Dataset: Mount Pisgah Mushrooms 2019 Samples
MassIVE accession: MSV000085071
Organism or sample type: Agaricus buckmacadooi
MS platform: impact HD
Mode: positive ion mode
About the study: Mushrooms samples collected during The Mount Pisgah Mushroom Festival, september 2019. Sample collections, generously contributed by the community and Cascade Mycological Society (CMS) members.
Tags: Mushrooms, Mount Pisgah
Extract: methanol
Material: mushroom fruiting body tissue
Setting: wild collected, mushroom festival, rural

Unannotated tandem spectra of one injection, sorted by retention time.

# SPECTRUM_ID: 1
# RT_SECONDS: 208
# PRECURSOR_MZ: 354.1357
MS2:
291.1005; 100
337.1084; 76
295.0959; 50
210.0735; 37
354.1349; 37
225.0853; 31
224.0779; 29
91.0243; 24
130.0238; 21
292.1032; 20
259.0576; 18
338.1117; 18
249.0878; 13
296.0980; 12
105.0416; 10
263.1040; 9
146.0347; 7
147.0318; 7
352.1672; 7
199.0443; 7
231.0607; 7
198.0371; 7
118.0381; 6
309.1120; 6
235.0707; 6
158.0249; 6
250.0909; 5
228.0716; 5
158.1326; 5
174.0354; 5
226.0893; 5
226.1434; 5
202.1262; 5
308.1269; 5
204.0347; 4
132.0195; 4

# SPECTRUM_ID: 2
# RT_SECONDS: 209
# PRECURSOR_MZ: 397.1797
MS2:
121.0131; 100
108.0163; 63
397.1799; 49
111.0163; 15
107.0087; 13
152.0841; 12
93.0037; 9
228.1431; 9
124.0860; 8
122.0159; 8
294.2310; 7
156.1160; 6
170.0961; 6
210.1297; 5
109.0204; 5
380.2711; 5
65.0045; 4
395.2209; 3
276.2189; 3
292.0877; 3
274.1510; 3
184.0524; 3
258.1549; 3
81.0020; 3
312.2417; 2
186.1292; 2
284.1730; 2
202.1248; 2

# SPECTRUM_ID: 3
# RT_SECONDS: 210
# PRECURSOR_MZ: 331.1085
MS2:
121.0132; 100
108.0163; 53
107.0085; 27
111.0165; 17
331.1091; 13
93.0034; 12
329.1771; 8
211.0688; 8
122.0164; 7
269.1511; 5
65.0047; 5
109.0202; 4
104.0210; 4

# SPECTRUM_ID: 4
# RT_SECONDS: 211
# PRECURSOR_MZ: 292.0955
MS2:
171.0468; 100
172.0539; 56
292.0957; 31
185.0510; 25
274.2035; 17
170.0392; 15
143.0492; 10
121.0133; 9
108.0165; 8
173.0573; 6
154.0425; 6
117.0303; 4
149.0963; 4
275.2069; 4
246.2068; 3
186.0542; 3
142.0410; 3
144.0560; 3
264.0887; 3
157.0538; 2

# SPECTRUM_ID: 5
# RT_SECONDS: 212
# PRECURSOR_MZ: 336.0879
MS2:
216.0482; 100
277.0843; 76
298.1508; 59
215.0405; 58
336.0891; 53
185.0516; 53
186.0542; 43
198.0364; 36
334.1732; 34
121.0125; 34
184.0542; 28
173.0508; 24
278.0903; 24
108.0172; 20
146.0374; 19
107.0219; 19
170.0383; 19
297.1467; 18
240.0515; 17
262.1047; 17
316.1611; 17
133.0392; 16
261.1071; 16
120.0552; 15
214.0351; 15
290.1049; 15
320.0929; 15
229.0458; 15
264.0748; 14
122.0334; 14
203.0657; 14
217.0504; 13
130.0407; 12
275.1245; 12
279.0967; 12
334.2266; 12

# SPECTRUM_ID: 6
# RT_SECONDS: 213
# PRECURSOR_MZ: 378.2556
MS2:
292.2150; 100
378.2560; 91
274.2034; 41
293.2185; 18
364.2762; 10
275.2068; 9
87.0134; 9
362.2599; 7
180.1542; 5
246.2072; 4
344.2484; 3
360.2448; 3
185.0777; 2
376.1869; 2

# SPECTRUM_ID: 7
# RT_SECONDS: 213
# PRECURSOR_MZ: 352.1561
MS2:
238.0817; 100
211.0693; 21
103.0256; 18
108.0164; 17
239.0844; 16
107.0212; 11
131.0239; 10
204.0950; 7
121.0133; 5
223.0696; 5
212.0724; 4
79.0221; 3
318.1421; 3
251.0671; 2
264.0614; 2
350.1817; 2
172.0542; 2
135.0304; 2
350.1418; 2
104.0256; 2
183.0714; 2

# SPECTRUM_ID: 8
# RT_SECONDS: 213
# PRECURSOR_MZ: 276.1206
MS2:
262.1043; 100
133.0145; 49
244.0928; 36
263.1076; 16
245.0961; 7
161.0132; 7
121.0133; 6
134.0166; 4
133.0387; 4
124.0495; 3
276.1207; 3
107.0210; 3

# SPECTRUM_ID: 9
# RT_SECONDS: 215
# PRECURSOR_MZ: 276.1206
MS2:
262.1045; 100
133.0145; 68
244.0924; 40
263.1075; 15
121.0130; 9
161.0130; 7
245.0958; 6
124.0495; 5
134.0175; 5
107.0214; 4
133.0391; 3
81.0019; 3
276.1233; 3
157.0649; 3
109.0003; 2

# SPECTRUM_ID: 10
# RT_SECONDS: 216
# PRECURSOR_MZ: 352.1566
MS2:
238.0819; 100
211.0691; 24
108.0168; 19
352.1563; 17
239.0847; 17
223.0697; 16
121.0131; 16
237.0744; 12
215.0641; 10
250.0823; 8
173.0500; 7
294.2311; 6
212.0718; 4
350.1873; 4
187.0672; 3
107.0094; 3
335.1034; 3
224.0739; 3
111.0160; 2

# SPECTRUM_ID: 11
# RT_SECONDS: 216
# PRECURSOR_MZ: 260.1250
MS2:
260.1251; 100
218.1116; 64
176.0864; 22
120.0181; 16
175.0533; 14
108.0165; 14
131.0240; 10
174.0454; 10
216.0595; 9
245.0563; 9
219.1147; 9
217.0653; 8
135.0308; 7
176.0606; 7
148.0399; 6
159.0335; 5
191.0984; 5
201.0835; 4
177.0892; 3
134.0353; 3
127.0067; 3
107.0196; 3
218.0730; 2
162.0453; 2
149.0470; 2
121.0164; 2
184.0531; 1
103.0253; 1
258.1539; 1

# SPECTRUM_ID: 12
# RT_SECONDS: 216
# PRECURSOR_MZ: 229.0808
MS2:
89.0083; 100
135.0310; 27
229.0808; 16
137.0718; 15
119.0588; 13
105.0429; 12
107.0217; 11
110.0442; 11
121.0139; 11
147.0934; 10
157.0782; 10
105.0159; 9
107.0591; 9
79.0221; 8
81.0388; 8
173.0517; 8
77.0065; 8
127.0066; 8
90.0123; 8
196.1134; 7
135.0917; 7
201.0839; 7
187.0417; 7
149.0726; 7
142.0529; 7
95.0199; 7
91.0251; 7
108.0201; 6
121.0731; 6
147.0292; 6
175.0926; 6
117.0417; 6
133.0772; 6
95.0555; 6
157.0463; 6
200.0577; 6
